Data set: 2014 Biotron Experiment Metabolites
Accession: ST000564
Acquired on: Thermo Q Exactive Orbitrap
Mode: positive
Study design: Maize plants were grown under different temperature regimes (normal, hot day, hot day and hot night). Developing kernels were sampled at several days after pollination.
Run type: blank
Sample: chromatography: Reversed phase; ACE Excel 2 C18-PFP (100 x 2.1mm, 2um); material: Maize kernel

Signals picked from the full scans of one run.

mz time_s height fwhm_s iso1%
163.099 210 6.7e4 4 -
83.050 210 5.8e4 3 -
107.061 210 3.8e5 4 -
132.056 210 3.8e5 4 -
176.105 210 3.3e5 4 10
133.064 210 3.0e5 4 -
108.070 210 1.3e5 4 -
95.061 210 1.2e5 4 -
83.061 210 1.1e5 1 -
110.048 210 8.9e4 4 -
108.057 210 7.0e4 2 -
85.040 210 1.6e6 4 -
92.038 210 3.9e5 4 -
112.064 210 8.5e4 4 -
93.045 211 7.3e5 4 -
85.040 215 1.2e6 2 3
93.045 215 6.0e5 2 -
80.038 215 3.8e5 2 -
79.030 215 3.8e5 2 5
91.029 215 2.8e5 2 -
92.038 215 2.5e5 2 -
140.059 215 9.1e4 2 8
95.061 215 8.9e4 2 -
108.069 215 8.6e4 2 -
86.025 215 7.0e4 2 -
110.048 215 7.0e4 2 -
112.064 215 6.2e4 2 -
133.064 220 1.1e5 2 -
149.082 221 1.7e6 2 6
134.071 221 1.3e6 1 -
161.082 221 1.1e6 2 8
120.056 221 9.6e5 2 5
85.040 221 9.1e5 2 3
81.046 221 8.3e5 2 -
93.045 221 4.2e5 2 -
79.030 221 3.1e5 2 5
80.038 221 3.0e5 2 -
91.030 221 1.9e5 2 -
132.056 221 1.7e5 2 -
107.061 221 1.7e5 2 -
92.038 221 1.5e5 2 -
176.105 221 9.4e4 2 14
140.059 221 6.4e4 2 -
95.061 221 6.1e4 2 -
108.069 221 5.4e4 2 -
149.083 227 1.0e6 2 7
161.083 227 6.9e5 2 8
134.072 227 6.2e5 2 -
120.056 227 6.1e5 2 6
132.057 227 9.2e4 2 -
133.065 227 6.1e4 2 -
176.106 227 6.1e4 2 10
82.053 227 1.9e6 2 4
94.053 227 1.6e6 2 5
85.040 227 6.5e5 2 3
81.046 227 6.5e5 2 -
93.045 227 2.8e5 2 -
80.038 227 2.4e5 2 -
79.030 227 2.4e5 2 6
91.030 227 1.4e5 2 -
92.038 227 1.0e5 2 -
107.061 227 9.5e4 2 -
135.080 232 1.6e6 3 7
123.079 232 1.5e6 3 6
149.082 232 4.3e5 3 7
161.083 232 3.1e5 3 9
120.056 232 2.7e5 3 5
134.072 232 1.5e5 1 -
82.053 232 6.6e5 3 4
85.040 232 1.9e5 3 3
81.045 232 1.7e5 3 -
79.030 232 6.6e4 3 -
80.037 232 5.6e4 3 -
82.053 239 1.1e6 2 4
94.053 239 7.4e5 1 5
149.082 239 5.8e5 2 7
161.083 239 3.9e5 2 9
120.056 239 3.5e5 2 6
85.040 239 3.1e5 2 3
81.046 239 3.1e5 2 -
93.045 239 1.3e5 1 -
79.030 239 1.2e5 1 6
80.038 239 1.1e5 2 -
91.030 239 5.9e4 1 -
132.057 239 5.4e4 2 -
134.072 239 3.3e5 1 -
123.079 244 1.2e6 2 5
135.080 244 1.1e6 3 7
82.053 244 5.2e5 1 4
94.053 244 3.3e5 2 5
149.083 244 3.0e5 3 6
161.083 244 2.1e5 3 8
120.056 244 2.0e5 3 6
81.045 244 1.4e5 1 -
85.040 244 1.4e5 2 3
93.045 244 5.9e4 3 -
82.053 250 1.5e6 1 5
94.053 250 1.1e6 1 5
149.082 250 8.0e5 1 7
161.082 250 5.3e5 3 8
120.056 250 4.9e5 1 5
85.040 250 4.5e5 1 3
81.046 250 4.4e5 1 -
134.071 250 3.6e5 1 -
93.045 250 2.0e5 1 -
79.030 250 1.8e5 1 5
80.038 250 1.5e5 1 -
91.030 250 9.5e4 1 4
92.038 250 7.3e4 1 -
132.056 250 7.3e4 1 -
107.061 250 6.5e4 1 -
134.071 256 5.7e5 1 -
134.072 257 7.5e5 2 -
82.053 258 1.6e6 2 4
94.053 258 1.2e6 2 5
149.082 258 8.6e5 2 7
161.083 258 5.7e5 2 9
120.056 258 5.2e5 2 -
81.046 258 4.9e5 2 -
85.040 258 4.8e5 2 4
93.045 258 2.0e5 2 -
79.030 258 1.7e5 2 -
80.038 258 1.6e5 2 -
91.030 258 9.7e4 2 5
132.057 258 8.2e4 2 -
107.061 258 7.7e4 2 -
92.038 258 7.4e4 2 -
133.065 258 5.3e4 2 -
134.072 260 7.8e4 1 -
82.053 263 1.1e6 3 4
94.053 263 7.5e5 3 5
149.083 263 7.0e5 2 7
161.083 263 4.7e5 2 8
120.056 263 3.6e5 3 6
85.040 263 3.0e5 3 3
81.046 263 2.8e5 3 -
134.072 263 2.7e5 1 -
93.045 263 1.2e5 3 -
79.030 263 1.1e5 3 6
80.038 263 1.0e5 3 -
132.057 263 6.1e4 2 -
91.030 263 5.9e4 3 4
107.061 263 5.4e4 2 -
82.053 270 1.3e6 2 4
94.053 270 9.4e5 2 5
149.082 270 7.2e5 2 7
161.083 270 5.0e5 2 9
120.056 270 4.6e5 2 5
81.045 270 4.0e5 2 -
85.040 270 3.9e5 2 3
93.045 270 1.7e5 2 -
79.030 270 1.5e5 2 5
80.038 270 1.4e5 2 -
91.030 270 7.9e4 2 -
132.056 270 6.6e4 2 -
92.038 270 5.8e4 2 -
107.061 270 5.6e4 2 -
134.072 270 4.9e5 1 -
149.082 275 3.1e5 1 7
161.083 275 2.0e5 1 7
82.053 277 1.2e6 1 5
94.053 277 8.5e5 1 5
149.083 277 6.6e5 1 7
161.083 277 4.8e5 1 8
120.056 277 4.4e5 2 6
81.046 277 3.7e5 1 -
85.040 277 3.5e5 1 3
134.072 277 3.5e5 1 -
93.045 277 1.6e5 1 -
79.030 277 1.4e5 1 5
80.038 277 1.3e5 1 -
91.030 277 7.3e4 1 -
132.057 277 5.9e4 2 -
123.079 283 1.9e6 3 6
82.053 283 9.5e5 3 5
94.053 283 6.3e5 3 5
149.082 283 5.2e5 3 7
161.082 283 3.8e5 3 8
120.056 283 3.4e5 3 5
81.045 283 2.6e5 3 -
85.040 283 2.5e5 3 4
134.071 283 2.2e5 1 -
93.045 283 1.2e5 3 -
79.030 283 1.0e5 3 6
80.037 283 9.0e4 3 -
91.030 283 5.6e4 3 4
82.053 288 1.5e6 3 4
94.053 288 1.1e6 3 5
149.082 288 8.9e5 3 7
134.072 288 6.8e5 1 -
161.083 288 6.3e5 3 8
120.056 288 5.6e5 3 5
81.046 288 4.4e5 3 -
85.040 288 4.3e5 3 4
93.045 288 1.9e5 3 -
79.030 288 1.6e5 3 5
80.038 288 1.5e5 3 -
132.056 288 8.9e4 1 -
91.030 288 8.1e4 3 -
107.061 288 7.4e4 3 -
